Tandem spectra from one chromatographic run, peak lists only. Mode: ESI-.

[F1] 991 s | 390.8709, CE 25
strong (>30%): 202.9293
medium (5-30%): 129.5810 144.9236 240.8699

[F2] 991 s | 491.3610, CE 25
strong (>30%): 78.3309 83.0731 121.2243 198.0573 203.1382

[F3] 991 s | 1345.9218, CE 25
strong (>30%): 76.7112 80.4207 81.8907 253.2165 468.9325

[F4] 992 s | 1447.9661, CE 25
strong (>30%): 152.9953 253.2180 279.2339 281.2495 1447.9668
medium (5-30%): 78.9581 254.9452 255.2349 389.2115 415.2279 417.2419 829.4465 855.4533 857.4746
weak (<5%): 279.2681 591.2180 593.2276 827.4347

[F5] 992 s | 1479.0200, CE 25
strong (>30%): 78.9581 152.9954 279.2337 281.2496 305.2499
medium (5-30%): 280.2372 281.2826 282.2534 306.2538 415.2288 416.2314 417.2397 433.2381 441.2443 697.5002 698.4938 723.4984 1479.0194

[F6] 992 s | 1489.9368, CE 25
strong (>30%): 152.9958 253.2186 279.2346 281.2501 301.9466 1421.9520 1489.9551
medium (5-30%): 78.9590 253.1019 389.2119 417.2415 438.0621

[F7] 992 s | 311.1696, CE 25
strong (>30%): 174.9559 311.1694
medium (5-30%): 146.9605 223.0417 241.0507 267.0299
weak (<5%): 97.8661 116.9217 245.0831 251.7834

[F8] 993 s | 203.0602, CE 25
strong (>30%): 161.0129
medium (5-30%): 99.9252 114.9379 118.9652 160.8922 203.0602
weak (<5%): 115.9194 116.9277 133.9133 156.9990 158.9968

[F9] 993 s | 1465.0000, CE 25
strong (>30%): 78.9581 152.9957 267.2329 281.2497
medium (5-30%): 103.0776 129.8280 168.8699 201.0903 253.2171 279.2358 282.2527 417.2447 845.6166 1012.6076

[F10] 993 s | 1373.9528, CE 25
strong (>30%): 78.9581 152.9955 253.2181 255.2335 281.2494 389.2112
medium (5-30%): 96.9688 227.2026 363.1973 391.2252 407.2217 417.2435 643.4395 645.4546 671.4680 717.1857 1373.9518
weak (<5%): 673.4848

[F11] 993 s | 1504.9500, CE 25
strong (>30%): 152.9953 253.2186 267.2348 281.2484 282.2528 1436.9592
medium (5-30%): 78.9582 79.6349 205.0838 254.2207 417.2430 476.6342 713.5507 787.3372

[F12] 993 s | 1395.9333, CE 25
strong (>30%): 78.9582 90.8729 129.8677 152.9949 156.0177 157.1197 253.2192 281.2499 300.0998 925.1109 1395.9497

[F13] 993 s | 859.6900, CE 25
strong (>30%): 799.6719
medium (5-30%): 115.9678 168.0424 168.1144 215.0759 215.0958 290.9554

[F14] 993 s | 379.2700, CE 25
strong (>30%): 174.9559
medium (5-30%): 107.9716 215.1154 223.2228 242.9461 311.1703 343.0865

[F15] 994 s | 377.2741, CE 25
strong (>30%): 97.1393 336.3397

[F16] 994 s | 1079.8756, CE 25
strong (>30%): 98.0979 317.9549 462.6921 589.2075 631.9484 887.6351 1019.8483

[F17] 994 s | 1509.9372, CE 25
strong (>30%): 81.0905 87.8178 92.7686 131.8814 133.8723 159.1776 206.0322 301.9531 331.4503 416.6181 436.9963 891.4073

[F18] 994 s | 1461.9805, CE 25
strong (>30%): 152.9955 253.2188 267.2335 279.2333 281.2495 1461.9827
medium (5-30%): 78.9582 254.9468 277.0970 295.2647 415.2303 417.2446 429.9110 843.4553 855.4622

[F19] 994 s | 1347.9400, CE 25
strong (>30%): 78.9581 141.9495 152.9964 239.8462 253.2172 255.2334 281.2502 403.7666 658.2631 1137.6266

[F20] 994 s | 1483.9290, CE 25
strong (>30%): 89.2283 97.2962 126.5976 146.6779 167.4155 436.9979 756.1386

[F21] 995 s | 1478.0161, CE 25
strong (>30%): 78.9582 152.9954 279.2336 281.2495 305.2495
medium (5-30%): 96.9687 253.2179 415.2272 417.2419 433.2400 435.2505 441.2415 697.4836 699.4986 721.4898 723.5040 1477.9998
weak (<5%): 282.2532

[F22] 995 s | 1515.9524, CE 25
strong (>30%): 152.9955 253.2184 279.2334 281.2492 855.4623 1447.9713
medium (5-30%): 149.0945 199.6353 277.1263 403.9734 829.4361

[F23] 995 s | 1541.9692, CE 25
strong (>30%): 152.9957 215.5613 279.2346 281.2490 1473.9630
medium (5-30%): 122.3546 156.2498 183.2741 239.4096 253.2170 358.5293 539.5754 1260.5322

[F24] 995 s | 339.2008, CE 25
strong (>30%): 339.2007
weak (<5%): 97.0196 181.9225 217.8176 229.8353 279.9099

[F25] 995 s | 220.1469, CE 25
strong (>30%): 220.1470
medium (5-30%): 106.6053 141.3934 161.7363 187.8874

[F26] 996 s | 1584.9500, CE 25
strong (>30%): 278.9164 281.2502 506.0046 824.4162 1448.9507

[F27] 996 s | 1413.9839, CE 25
strong (>30%): 78.9581 152.9954 253.2180 267.2338 281.2495 389.2111
medium (5-30%): 96.9688 279.2339 403.2270 407.2219 417.2425 421.2376 435.2528 657.4521 671.4686 685.4838 699.5021 1413.9830

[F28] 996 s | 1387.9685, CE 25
strong (>30%): 78.9581 152.9954 241.2182 253.2180 255.2336 267.2338 281.2497 389.2112
medium (5-30%): 227.2019 377.2103 391.2276 403.2269 407.2208 417.2415 645.4508 659.4641 671.4692 1387.9587

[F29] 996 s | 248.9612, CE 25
strong (>30%): 112.9849
weak (<5%): 180.9725

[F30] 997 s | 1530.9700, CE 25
strong (>30%): 152.9948 279.2350 281.2487 1462.9697
medium (5-30%): 79.7850 110.7880 179.2352 267.2326 403.2503 406.7661 492.9932 855.6257 1158.7987

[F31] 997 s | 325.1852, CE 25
strong (>30%): 325.1848
medium (5-30%): 189.0074
weak (<5%): 76.8904 133.1237 214.8521 214.8725

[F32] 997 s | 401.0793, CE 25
strong (>30%): 112.9849 313.0999 331.1091 357.0889
medium (5-30%): 104.0213 197.0745 213.2276 232.9109

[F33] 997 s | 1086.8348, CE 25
strong (>30%): 271.2290 281.2504 283.2660 1026.8066
medium (5-30%): 217.8002 219.2249 253.2177 537.5001 705.0925 1026.2065

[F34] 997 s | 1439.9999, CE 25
strong (>30%): 78.9581 152.9954 267.2337 279.2338 281.2495 415.2266
medium (5-30%): 96.9688 253.2181 295.2661 389.2115 403.2267 417.2427 421.2377 433.2380 435.2525 685.4844 697.4838 1440.0020

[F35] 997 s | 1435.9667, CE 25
strong (>30%): 152.9955 253.2180 267.2339 281.2494 1435.9656
medium (5-30%): 78.9582 254.9449 279.2338 389.2116 403.2287 417.2426 815.4279 829.4383 843.4634
weak (<5%): 217.1082 241.2175 269.2508 565.1963

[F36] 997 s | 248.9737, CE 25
strong (>30%): 112.9849 248.9739
weak (<5%): 180.9727

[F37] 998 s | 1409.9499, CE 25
strong (>30%): 152.9952 215.0820 253.2184 281.2496 1409.9530
medium (5-30%): 163.1227 255.2335 267.2332 301.9016 701.9087 720.0148 829.0250 937.9635

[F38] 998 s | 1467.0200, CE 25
strong (>30%): 78.9580 152.9954 279.2340 281.2494 415.2260
medium (5-30%): 216.1741 253.2186 267.2314 280.2368 282.2513 288.1401 295.2659 305.2527 416.2316 605.6978 1158.2904

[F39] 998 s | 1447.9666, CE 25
strong (>30%): 152.9953 253.2179 279.2337 281.2498 1447.9711
medium (5-30%): 78.9579 141.0814 217.1192 222.9224 255.2340 281.2822 389.2115 415.2271 417.2460 456.9479 829.4420 855.4612 1016.4777

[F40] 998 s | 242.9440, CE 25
strong (>30%): 174.9559
medium (5-30%): 146.9607

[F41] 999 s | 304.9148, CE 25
strong (>30%): 174.9559
medium (5-30%): 146.9609 301.9482
weak (<5%): 108.9694 112.0895 223.1868 232.1188

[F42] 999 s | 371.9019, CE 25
strong (>30%): 110.9740 216.1389 235.9285 319.2869

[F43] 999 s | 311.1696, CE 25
strong (>30%): 174.9559 311.1694
medium (5-30%): 146.9607 223.0404 241.0513 267.0311
weak (<5%): 242.9433

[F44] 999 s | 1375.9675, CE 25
strong (>30%): 78.9582 152.9954 227.2020 255.2338 281.2498 391.2266
medium (5-30%): 253.2175 301.8974 363.1966 381.2080 389.2109 409.2361 417.2446 645.4529 673.4826 1375.9608
weak (<5%): 96.9688 435.2516

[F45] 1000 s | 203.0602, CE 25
strong (>30%): 161.0129 203.0603
medium (5-30%): 114.9381 115.9198 118.9654 156.9984 160.8924
weak (<5%): 99.9249 112.9452 113.0597 113.9877 116.9378 175.0661

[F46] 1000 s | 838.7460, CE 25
strong (>30%): 301.9022 406.4793
medium (5-30%): 82.0538 146.8746

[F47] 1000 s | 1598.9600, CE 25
strong (>30%): 77.1949 79.3766 112.6830 137.1810 206.6248 215.9596 217.8010 846.3923 925.5333

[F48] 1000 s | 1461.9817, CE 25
strong (>30%): 152.9954 267.2336 279.2338 281.2494 1461.9823
medium (5-30%): 78.9581 253.2179 295.2659 301.9502 403.2282 415.2285 417.2394 805.2866 841.4322 843.4543 855.4577 1117.7986

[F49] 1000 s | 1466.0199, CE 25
strong (>30%): 78.9582 152.9954 279.2339 281.2495
medium (5-30%): 96.9687 253.2185 267.2326 295.2650 305.2483 415.2261 417.2420 433.2371 441.2424 685.4770 697.4838 711.4913 723.5006 1397.9480

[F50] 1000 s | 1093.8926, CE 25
strong (>30%): 168.0430 281.2479 751.6180 1033.8737
medium (5-30%): 78.9580 86.0200 253.2174 255.2339 283.2645 430.8297 451.8807 749.6033 777.6308 779.6518

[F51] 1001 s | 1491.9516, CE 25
strong (>30%): 253.2186 255.2347 281.2502 829.4419 1423.9713
medium (5-30%): 83.9589 102.1193 147.0675 152.9955 831.4627

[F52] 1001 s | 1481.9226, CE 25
strong (>30%): 95.1009 170.1108 276.0858 281.2489 1177.1265 1369.3525

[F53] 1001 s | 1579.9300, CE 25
strong (>30%): 79.1948 80.2773 215.1015 344.9489 769.2354

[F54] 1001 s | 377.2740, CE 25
strong (>30%): 126.9144 189.4169 234.0218 239.5258 312.6454

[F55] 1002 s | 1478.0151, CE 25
strong (>30%): 152.9954 281.2494
medium (5-30%): 78.9581 279.2338 301.9529 303.2355 305.2478 415.2284 417.2426 435.2538 439.2300 697.4832 699.5015 721.4872 1477.9961
weak (<5%): 433.2386 441.2461 723.5071

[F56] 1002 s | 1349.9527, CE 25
strong (>30%): 152.9957 255.2336 391.2276
medium (5-30%): 78.0537 78.9582 162.8879 178.9900 225.1295 227.2026 281.2506 294.9704 306.3715 363.1977 619.4357 676.5469 1349.9542

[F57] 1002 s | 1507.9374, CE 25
strong (>30%): 75.7739 80.9967 120.5847 152.9957 252.3812 253.2185 281.2507 311.7773 470.7537 504.8336 595.9466 1225.3064

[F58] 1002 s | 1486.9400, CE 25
strong (>30%): 192.9185 224.7887 281.2525 296.9303 396.3351 397.4248 419.3733 1486.9473

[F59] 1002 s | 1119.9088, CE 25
strong (>30%): 168.0433 281.2502 777.6330 1059.8907
medium (5-30%): 78.9584 301.9540 342.2505

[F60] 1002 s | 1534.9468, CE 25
strong (>30%): 91.5781 98.8189 101.4059 120.6910 125.7474 157.5578 213.3671 234.1122 281.2508 301.9021 379.8067 537.7881 572.0744 1248.7389 1277.0940

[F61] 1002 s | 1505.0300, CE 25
strong (>30%): 78.9579 152.9952 214.9708 253.2183 281.2499
medium (5-30%): 91.0676 134.5212 145.5289 253.2656 282.2525 624.9651 713.0275 766.6546

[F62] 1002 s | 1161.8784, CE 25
strong (>30%): 112.9849
medium (5-30%): 331.7527 355.2928 425.7621 473.4550 518.4445 551.9062 571.2515 600.8582 668.9436 912.0283

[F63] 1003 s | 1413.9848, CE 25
strong (>30%): 78.9582 152.9955 253.2182 267.2340 281.2496
medium (5-30%): 255.2339 279.2326 389.2109 403.2276 407.2228 417.2432 421.2380 435.2528 657.4562 671.4696 685.4817 699.4978 1413.9667

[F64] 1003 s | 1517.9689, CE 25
strong (>30%): 253.2181 281.2496 1449.9850
medium (5-30%): 78.9582 152.9955 279.2357 301.9043 389.2095 417.2460 744.6224 829.4448 857.4689
weak (<5%): 135.3794 221.2383 235.0890 285.7615

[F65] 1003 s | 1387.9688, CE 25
strong (>30%): 78.9581 152.9953 253.2179 255.2333 267.2340 281.2494 389.2132 1387.9883
medium (5-30%): 241.2177 420.8058 629.8511 659.4640 918.7928 1163.0476 1314.3951

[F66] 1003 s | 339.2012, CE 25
strong (>30%): 339.2006
medium (5-30%): 203.0810
weak (<5%): 138.3446 234.2395

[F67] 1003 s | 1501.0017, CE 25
strong (>30%): 127.2161 189.3605 281.2502 899.9130 908.3792 981.3568 1096.2347

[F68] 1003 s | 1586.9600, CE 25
strong (>30%): 83.1732 93.8803 136.1461 144.5046 201.9403 281.2491 301.8991 419.4539 644.6479 829.4462 943.5458 1405.1414 1450.9901

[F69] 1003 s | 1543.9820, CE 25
strong (>30%): 132.9845 161.9908 279.9078 281.2496 417.2448 686.1879 1475.9840
medium (5-30%): 79.6875 80.7030 86.1708 106.2601 134.2734 398.5963

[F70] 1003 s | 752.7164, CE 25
strong (>30%): 80.1386 87.7834 126.4238

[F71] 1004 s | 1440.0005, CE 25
strong (>30%): 78.9582 152.9954 267.2337 279.2339 281.2492
medium (5-30%): 96.9689 253.2183 295.2653 389.2097 403.2232 415.2269 417.2424 421.2364 433.2377 435.2531 685.4857 697.4824 1439.9846

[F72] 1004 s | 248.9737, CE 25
strong (>30%): 248.9739
medium (5-30%): 112.9849
weak (<5%): 148.8643

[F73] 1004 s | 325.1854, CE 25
strong (>30%): 325.1850
medium (5-30%): 216.7504
weak (<5%): 128.9038 164.8665 182.1758

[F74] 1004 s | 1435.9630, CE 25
strong (>30%): 77.9129 79.0028 110.0292 196.8988 217.1068 281.2489 377.2440 419.6851 642.0186 694.5551 868.2936 1028.4862 1420.5142

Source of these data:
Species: Homo sapiens
Acquired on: ABI Sciex 6600 TripleTOF
Material: Cultured cells
Genotype: circLARP2 knockout
Strain: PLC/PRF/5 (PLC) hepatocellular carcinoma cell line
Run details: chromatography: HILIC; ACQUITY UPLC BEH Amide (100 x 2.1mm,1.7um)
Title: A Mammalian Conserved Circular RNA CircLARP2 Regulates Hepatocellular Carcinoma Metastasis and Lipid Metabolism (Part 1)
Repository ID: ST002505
